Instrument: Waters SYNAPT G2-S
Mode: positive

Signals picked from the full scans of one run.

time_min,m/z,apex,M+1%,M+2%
7.20,413.2640,6.8e2,-,-
7.20,816.6550,6.7e2,-,-
7.20,306.1188,6.0e2,-,-
7.20,173.0786,5.7e2,-,-
7.20,423.1608,5.6e2,-,-
7.20,831.6577,5.4e2,-,-
7.20,262.9799,5.2e2,-,-
7.20,239.1479,5.1e2,-,-
7.20,504.1078,5.1e2,-,-
7.20,774.5943,4.6e2,-,-
7.20,228.1016,4.5e2,-,-
7.20,318.1989,4.5e2,-,-
7.26,231.0838,1.2e3,-,-
7.26,206.1174,1.1e3,-,-
7.26,276.1581,9.9e2,-,-
7.26,225.1595,9.3e2,-,-
7.26,813.6286,9.3e2,-,-
7.26,237.1601,9.2e2,-,-
7.26,272.1947,8.5e2,-,-
7.26,237.1951,8.0e2,-,-
7.26,365.2757,7.6e2,-,-
7.26,439.1961,7.3e2,-,-
7.26,309.1841,6.4e2,-,-
7.26,325.1893,6.2e2,-,-
7.26,353.2160,6.1e2,-,-
7.26,782.1486,6.0e2,-,-
7.26,608.3876,5.6e2,-,-
7.26,485.3022,5.6e2,-,-
7.26,132.1020,5.3e2,-,-
7.26,128.0704,5.2e2,-,-
7.26,380.2952,4.7e2,-,-
7.26,225.1275,4.5e2,-,-
7.32,117.1026,1.0e3,-,-
7.32,191.1405,8.9e2,-,-
7.32,489.3178,8.5e2,-,-
7.32,813.6408,8.5e2,-,-
7.32,310.1873,8.1e2,-,-
7.32,144.1019,7.8e2,-,-
7.32,243.2161,7.0e2,-,-
7.32,838.2294,6.5e2,-,-
